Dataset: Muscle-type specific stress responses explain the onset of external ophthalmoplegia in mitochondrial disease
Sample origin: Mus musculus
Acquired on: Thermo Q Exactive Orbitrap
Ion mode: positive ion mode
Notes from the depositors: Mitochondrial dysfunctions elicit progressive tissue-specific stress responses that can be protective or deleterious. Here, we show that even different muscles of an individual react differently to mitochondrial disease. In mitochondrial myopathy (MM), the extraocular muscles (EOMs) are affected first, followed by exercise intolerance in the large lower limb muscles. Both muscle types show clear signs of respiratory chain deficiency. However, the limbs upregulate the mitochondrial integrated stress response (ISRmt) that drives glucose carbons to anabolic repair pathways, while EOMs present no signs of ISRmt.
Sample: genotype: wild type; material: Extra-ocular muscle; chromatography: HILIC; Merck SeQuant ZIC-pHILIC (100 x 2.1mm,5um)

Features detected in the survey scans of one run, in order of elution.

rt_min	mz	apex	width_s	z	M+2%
10.42	589.297	1.3e5	10	-	-
10.44	175.071	2.8e5	10	-	-
10.44	138.600	2.1e5	13	-	-
10.44	130.050	1.8e5	33	-	-
10.44	332.147	1.6e5	8	-	-
10.44	212.118	1.4e5	19	-	-
10.46	170.058	9.3e5	9	-	-
10.46	148.004	5.5e5	10	-	-
10.46	97.040	4.5e5	44	-	-
10.46	246.022	4.2e5	9	-	-
10.46	114.091	2.4e5	33	-	-
10.46	284.066	1.5e5	8	-	-
10.48	559.158	1.9e6	7	1	-
10.48	206.048	1.1e6	12	-	-
10.48	370.095	3.9e5	10	-	-
10.48	329.005	3.6e5	47	-	-
10.48	338.254	1.9e5	14	-	-
10.48	323.087	1.7e5	7	-	-
10.50	144.982	1.4e6	15	1	47
10.50	495.109	1.3e6	9	-	-
10.50	620.123	6.3e5	9	-	-
10.50	173.092	2.9e5	19	-	-
10.50	230.044	2.6e5	9	-	-
10.50	217.107	2.6e5	40	-	-
10.51	129.066	4.4e5	9	-	-
10.51	345.078	3.4e5	8	-	-
10.53	605.172	7.1e5	12	-	-
10.53	229.085	2.3e5	9	-	-
10.53	97.028	1.8e5	8	-	-
10.55	598.099	1.5e6	12	-	-
10.55	258.150	6.6e5	9	-	-
10.55	86.096	6.1e5	7	-	-
10.57	473.085	1.1e6	14	-	-
10.57	258.002	8.2e5	10	-	-
10.57	251.050	7.6e5	8	-	-
10.57	126.061	7.2e5	8	-	-
10.57	258.140	6.4e5	6	-	-
10.57	247.140	5.0e5	12	-	-
10.57	228.196	3.1e5	8	-	-
10.57	57.564	3.0e5	15	-	-
10.57	60.081	3.0e5	7	-	-
10.57	143.046	2.8e5	10	-	-
10.59	295.026	1.6e6	19	-	-
10.59	723.113	1.0e6	10	-	-
10.59	258.084	7.4e5	12	-	-
10.59	98.984	6.0e5	9	-	-
10.59	124.087	4.2e5	16	-	-
10.61	259.108	2.8e6	13	-	-
10.61	125.000	2.2e6	13	1	-
10.61	126.028	1.4e6	16	-	-
10.61	284.107	1.2e6	13	-	-
10.61	508.139	1.1e6	12	-	-
10.61	126.059	9.6e5	17	-	-
10.61	257.669	4.1e5	10	-	-
10.63	768.121	2.5e6	12	1	-
10.63	104.107	1.9e6	9	-	-
10.63	58.065	1.6e6	13	-	-
10.63	64.526	1.3e6	13	-	-
10.63	437.067	1.1e6	15	-	-
10.63	187.038	8.5e5	21	-	-
10.63	55.673	8.3e5	16	-	-
10.63	262.103	8.2e5	9	-	-
10.63	706.613	7.3e5	10	-	-
10.63	86.096	7.1e5	5	-	-
10.63	515.213	6.9e5	8	-	-
10.63	58.064	6.3e5	15	-	-
10.63	71.073	5.9e5	13	-	-
10.63	706.115	5.2e5	13	-	-
10.63	704.122	4.7e5	12	-	-
10.63	57.565	4.6e5	16	-	-
10.63	59.073	4.3e5	12	-	-
10.63	752.096	4.2e5	8	-	-
10.63	407.206	3.6e5	33	-	-
10.65	126.016	1.8e6	19	-	-
10.65	697.100	1.5e6	10	2	-
10.65	126.008	8.0e5	9	-	-
10.65	98.984	7.0e5	6	-	-
10.65	316.163	5.5e5	13	-	-
10.65	643.606	4.1e5	8	-	-
10.65	59.072	4.1e5	10	-	-
10.65	758.167	3.4e5	8	-	-
10.67	633.153	1.4e6	10	-	-
10.67	562.082	1.2e6	16	-	-
10.67	258.136	9.1e5	6	-	-
10.67	258.072	8.8e5	5	-	-
10.67	753.090	7.4e5	14	-	-
10.67	383.125	6.7e5	13	-	-
10.67	687.096	5.8e5	10	-	-
10.67	768.621	5.6e5	7	-	-
10.67	69.563	5.4e5	13	-	-
10.67	255.145	5.0e5	7	-	-
10.67	420.041	4.0e5	9	-	-
10.69	634.593	1.7e6	10	1	-
10.69	705.613	1.3e6	8	-	-
10.69	770.116	8.3e5	13	-	-
10.69	312.053	8.1e5	16	-	-
10.69	635.094	6.2e5	10	-	-
10.69	55.672	4.4e5	16	-	-
10.69	69.562	3.4e5	14	-	-
10.71	751.095	2.4e6	13	-	-
